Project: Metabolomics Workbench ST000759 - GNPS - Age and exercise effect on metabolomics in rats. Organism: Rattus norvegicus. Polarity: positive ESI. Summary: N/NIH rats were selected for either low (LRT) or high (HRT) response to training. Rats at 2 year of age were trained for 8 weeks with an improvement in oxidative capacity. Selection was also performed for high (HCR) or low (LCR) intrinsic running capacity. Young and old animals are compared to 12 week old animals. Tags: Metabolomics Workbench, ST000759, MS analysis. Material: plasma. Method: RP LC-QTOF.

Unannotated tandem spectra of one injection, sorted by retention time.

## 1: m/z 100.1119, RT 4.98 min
- 55.0580 [100]
- 83.0882 [81]
- 100.1152 [97]

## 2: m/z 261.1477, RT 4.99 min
- 81.0716 [15]
- 98.9738 [45]
- 98.9789 [100]
- 99.9780 [54]
- 113.0614 [18]
- 140.0048 [30]
- 140.9604 [41]
- 141.0426 [51]
- 159.9657 [22]
- 160.0326 [11]
- 201.0219 [24]
- 201.0947 [79]

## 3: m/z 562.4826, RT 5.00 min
- 83.0851 [3]
- 88.1145 [12]
- 100.1137 [37]
- 480.4167 [3]
- 484.3132 [3]
- 484.3722 [6]
- 502.2305 [6]
- 502.3177 [10]
- 562.4852 [100]

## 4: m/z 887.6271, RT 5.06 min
- 88.0755 [1]
- 88.1135 [10]
- 184.0803 [2]
- 277.2071 [1]
- 603.4033 [13]
- 603.4257 [4]
- 640.4646 [2]
- 641.5054 [2]
- 697.5136 [4]
- 698.5197 [6]
- 698.5395 [1]
- 699.5157 [1]
- 699.5488 [4]
- 713.4889 [2]
- 774.5248 [1]
- 786.6050 [2]
- 811.6006 [2]
- 811.6252 [1]
- 825.9294 [2]
- 826.4783 [2]
- 827.4898 [1]
- 828.4839 [2]
- 829.5841 [2]
- 856.4849 [1]
- 857.4455 [1]
- 870.6550 [11]
- 887.6261 [100]

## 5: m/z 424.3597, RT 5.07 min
- 57.0769 [7]
- 59.0668 [4]
- 89.0647 [16]
- 133.0862 [9]
- 195.1280 [6]
- 239.1517 [100]
- 325.2903 [4]
- 389.2711 [14]
- 407.3347 [25]
- 424.3595 [81]

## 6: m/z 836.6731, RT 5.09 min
- 165.0900 [43]
- 184.0716 [14]
- 236.2372 [7]
- 264.2682 [6]
- 429.3717 [60]
- 446.4042 [8]
- 474.4606 [5]
- 476.4781 [7]
- 492.4761 [21]
- 493.4852 [28]
- 494.4840 [30]
- 512.4937 [6]
- 575.5020 [5]
- 576.5074 [31]
- 776.4825 [27]
- 776.5187 [4]
- 777.4671 [7]
- 778.5330 [10]
- 818.5895 [100]

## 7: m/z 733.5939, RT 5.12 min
- 184.0733 [31]
- 675.5421 [100]
- 733.5858 [45]

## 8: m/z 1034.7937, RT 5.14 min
- 413.2657 [77]
- 414.2452 [9]
- 414.2702 [31]
- 638.4352 [32]
- 638.4632 [9]
- 643.2926 [71]
- 644.2979 [100]
- 697.5034 [21]
- 697.5211 [27]
- 697.5482 [15]
- 723.5344 [21]
- 856.5437 [7]
- 999.7629 [14]
- 1034.7959 [12]

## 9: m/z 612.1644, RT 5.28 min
- 207.0330 [15]
- 223.0637 [27]
- 266.9988 [7]
- 281.0511 [100]
- 297.0822 [56]
- 299.0614 [8]
- 355.0686 [82]
- 371.1018 [4]
- 373.0803 [6]
- 595.1371 [23]
- 612.1609 [70]

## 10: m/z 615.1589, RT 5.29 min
- 168.0752 [2]
- 207.0309 [9]
- 207.0461 [2]
- 208.0315 [5]
- 209.0333 [6]
- 210.0259 [2]
- 223.0675 [21]
- 224.0667 [9]
- 225.0622 [11]
- 226.0521 [2]
- 266.9975 [2]
- 268.0063 [3]
- 268.9892 [6]
- 281.0517 [25]
- 282.0498 [41]
- 283.0477 [45]
- 284.0499 [27]
- 297.0811 [11]
- 298.0849 [17]
- 299.0768 [21]
- 300.0829 [23]
- 301.0596 [5]
- 302.0655 [10]
- 355.0707 [16]
- 356.0649 [29]
- 357.0706 [31]
- 358.0683 [39]
- 372.0980 [5]
- 374.0972 [8]
- 598.1325 [32]
- 598.1719 [2]
- 615.1597 [100]

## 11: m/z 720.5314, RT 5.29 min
- 100.1116 [5]
- 500.4814 [6]
- 518.4929 [5]
- 621.3444 [100]
- 690.9947 [4]
- 720.5312 [54]

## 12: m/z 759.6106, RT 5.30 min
- 184.0724 [35]
- 701.5572 [100]

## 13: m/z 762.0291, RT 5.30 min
- 184.0763 [7]
- 219.1639 [6]
- 219.1779 [10]
- 220.1753 [8]
- 220.1850 [5]
- 281.0488 [15]
- 341.0361 [6]
- 355.0642 [21]
- 371.1040 [11]
- 429.0782 [13]
- 429.1031 [9]
- 503.0980 [7]
- 503.1249 [5]
- 503.3070 [19]
- 540.4802 [8]
- 541.4924 [7]
- 664.4574 [28]
- 665.4698 [8]
- 701.5475 [16]
- 703.5640 [19]
- 703.5882 [19]
- 723.5239 [54]
- 723.5574 [24]
- 724.5375 [15]
- 724.5641 [4]
- 727.1663 [11]
- 732.0187 [75]
- 741.4458 [17]
- 762.0377 [100]

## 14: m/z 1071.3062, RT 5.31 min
- 582.2544 [5]
- 601.5302 [8]
- 675.0599 [5]
- 681.3618 [4]
- 721.0364 [8]
- 723.5323 [13]
- 724.5399 [2]
- 1071.3076 [100]

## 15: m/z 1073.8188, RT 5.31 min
- 664.4614 [16]
- 664.4802 [5]
- 723.5362 [100]
- 724.5502 [10]
- 1073.8159 [94]

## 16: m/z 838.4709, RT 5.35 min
- 165.0907 [2]
- 166.0930 [1]
- 184.0750 [4]
- 186.1600 [1]
- 219.1725 [1]
- 281.0534 [1]
- 341.0205 [1]
- 355.0741 [1]
- 356.0642 [1]
- 357.0712 [1]
- 373.0995 [1]
- 402.9838 [1]
- 429.3749 [1]
- 430.3833 [1]
- 431.0793 [2]
- 431.3741 [1]
- 491.0555 [1]
- 565.0759 [1]
- 579.1074 [1]
- 581.0932 [1]
- 581.1112 [1]
- 639.3113 [1]
- 655.1172 [1]
- 695.5594 [1]
- 753.4635 [1]
- 778.4626 [2]
- 779.4524 [4]
- 779.5341 [1]
- 780.5508 [8]
- 782.4100 [1]
- 803.1511 [2]
- 803.1895 [2]
- 807.5073 [1]
- 820.6047 [7]
- 835.8144 [1]
- 838.4821 [100]

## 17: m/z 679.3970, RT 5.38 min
- 59.0628 [59]
- 184.0732 [100]
- 185.0742 [24]
- 186.0806 [13]
- 621.3249 [18]
- 621.3525 [26]

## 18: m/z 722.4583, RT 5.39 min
- 100.1117 [1]
- 101.1072 [1]
- 102.1294 [15]
- 184.0744 [24]
- 185.0794 [5]
- 355.0574 [1]
- 413.2727 [3]
- 528.4710 [1]
- 621.2957 [2]
- 621.3115 [2]
- 621.3466 [9]
- 622.3304 [2]
- 622.3716 [2]
- 623.3572 [12]
- 654.4353 [1]
- 662.4247 [2]
- 705.4040 [2]
- 722.4476 [100]

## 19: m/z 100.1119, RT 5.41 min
- 55.0579 [100]
- 83.0880 [77]
- 100.1140 [93]

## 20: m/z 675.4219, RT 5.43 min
- 184.0744 [78]
- 657.5356 [4]
- 675.4203 [100]

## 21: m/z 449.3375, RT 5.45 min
- 59.0634 [48]
- 350.3407 [6]
- 431.3817 [11]
- 449.3378 [100]

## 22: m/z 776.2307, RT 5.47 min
- 207.0327 [5]
- 223.0643 [13]
- 267.0000 [16]
- 281.0516 [39]
- 297.0835 [13]
- 341.0186 [33]
- 355.0706 [75]
- 371.1022 [81]
- 389.1131 [5]
- 415.0380 [6]
- 429.0887 [46]
- 445.1209 [47]
- 503.1074 [33]
- 519.1389 [12]
- 741.1949 [33]
- 776.2305 [100]

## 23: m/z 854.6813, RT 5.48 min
- 149.0237 [11]
- 184.0746 [28]
- 279.1585 [4]
- 391.2844 [46]
- 429.3747 [17]
- 447.3464 [8]
- 577.5180 [100]
- 591.3960 [6]
- 755.5207 [6]
- 794.4952 [8]
- 836.6162 [15]
- 837.5360 [6]
- 837.5604 [10]

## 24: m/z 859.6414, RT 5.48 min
- 100.1131 [17]
- 413.2663 [100]
- 469.3476 [26]

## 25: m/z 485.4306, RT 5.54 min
- 59.0630 [30]
- 100.1076 [2]
- 440.3955 [4]
- 467.2687 [2]
- 467.2885 [4]
- 467.3443 [8]
- 485.4282 [100]

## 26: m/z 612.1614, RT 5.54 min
- 207.0277 [11]
- 223.0625 [15]
- 266.9881 [4]
- 281.0506 [51]
- 297.0836 [26]
- 299.0564 [5]
- 341.0199 [3]
- 355.0684 [58]
- 371.0997 [16]
- 373.0872 [3]
- 400.9767 [5]
- 505.0794 [4]
- 595.1309 [21]
- 612.1631 [100]

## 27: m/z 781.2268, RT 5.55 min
- 184.0737 [100]
- 185.0767 [13]
- 283.0510 [5]
- 343.0157 [6]
- 357.0652 [9]
- 358.0682 [14]
- 359.0651 [7]
- 372.1023 [5]
- 373.1013 [10]
- 374.1050 [10]
- 375.0977 [6]
- 431.0829 [6]
- 432.0846 [5]
- 448.1237 [5]
- 746.1879 [12]

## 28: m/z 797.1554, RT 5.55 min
- 528.4859 [6]
- 535.9788 [17]
- 598.0123 [3]
- 624.0498 [21]
- 702.0861 [8]
- 736.5430 [6]
- 752.5151 [22]
- 797.1578 [100]

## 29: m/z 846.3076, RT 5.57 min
- 59.0670 [17]
- 62.0639 [12]
- 88.1139 [60]
- 100.1090 [5]
- 219.1711 [3]
- 291.1774 [16]
- 341.0134 [13]
- 502.3292 [9]
- 566.1996 [22]
- 663.5024 [6]
- 673.0198 [12]
- 673.0491 [43]
- 751.5789 [13]
- 752.4846 [13]
- 764.5250 [19]
- 786.2387 [20]
- 787.4794 [75]
- 788.5240 [22]
- 811.2024 [13]
- 811.2325 [7]
- 828.5152 [61]
- 843.8651 [14]
- 846.3151 [100]

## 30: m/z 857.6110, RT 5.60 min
- 74.0980 [22]
- 184.0730 [40]
- 185.0776 [4]
- 502.3227 [4]
- 578.5206 [42]
- 579.5295 [100]
- 580.5282 [82]
- 634.4430 [4]
- 671.4462 [8]
- 672.4575 [4]
- 752.5228 [8]
- 753.5279 [8]
- 756.5358 [14]
- 756.5641 [19]
- 770.5409 [8]
- 797.4482 [10]
- 797.5570 [9]
- 798.5585 [7]
- 799.5596 [7]
- 799.5883 [16]
- 813.5230 [5]
- 825.5779 [8]
- 839.5977 [5]
- 839.6466 [11]
- 840.5593 [34]

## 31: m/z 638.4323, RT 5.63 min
- 88.1132 [23]
- 335.1779 [2]
- 453.1227 [2]
- 509.1824 [12]
- 565.2436 [8]
- 621.3096 [50]
- 638.4301 [100]

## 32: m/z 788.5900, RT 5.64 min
- 184.0730 [20]
- 730.5344 [100]
- 788.5897 [69]

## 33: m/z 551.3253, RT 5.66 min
- 327.0743 [19]
- 383.1450 [47]
- 439.2023 [100]
- 446.3793 [5]
- 495.2646 [45]
- 551.3255 [85]

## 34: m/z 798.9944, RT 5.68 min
- 135.0600 [9]
- 136.0674 [9]
- 149.0234 [30]
- 167.0366 [10]
- 184.0722 [100]
- 219.1704 [33]
- 279.1566 [13]
- 391.2795 [83]
- 463.9938 [17]
- 475.0078 [23]
- 476.0151 [23]
- 614.0111 [26]
- 614.0953 [91]
- 626.0445 [13]
- 626.0904 [62]
- 795.5156 [15]

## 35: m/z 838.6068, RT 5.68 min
- 184.0732 [13]
- 780.5518 [100]
- 838.6058 [34]

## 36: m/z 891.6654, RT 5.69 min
- 184.0737 [10]
- 219.1746 [5]
- 804.5519 [100]
- 806.5098 [25]
- 833.5930 [8]
- 873.6533 [4]

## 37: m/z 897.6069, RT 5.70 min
- 113.0715 [1]
- 114.0667 [10]
- 114.0906 [3]
- 184.0706 [3]
- 219.1734 [4]
- 461.1403 [7]
- 679.2958 [2]
- 725.5514 [1]
- 780.5307 [1]
- 780.5511 [5]
- 784.5158 [1]
- 796.5589 [1]
- 810.5837 [3]
- 810.6135 [3]
- 837.5197 [1]
- 837.5481 [1]
- 853.5780 [1]
- 862.1372 [1]
- 897.5938 [100]

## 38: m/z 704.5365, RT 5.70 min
- 125.0003 [4]
- 184.0731 [100]
- 185.0764 [28]
- 686.5671 [7]

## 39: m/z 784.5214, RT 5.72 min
- 184.0736 [75]
- 185.0777 [9]
- 186.0799 [9]
- 219.1749 [100]
- 601.4926 [5]
- 726.5518 [5]
- 728.4652 [4]
- 766.5393 [10]
- 780.5456 [4]

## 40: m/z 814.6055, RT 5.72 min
- 184.0739 [14]
- 756.5530 [100]
- 814.6036 [26]
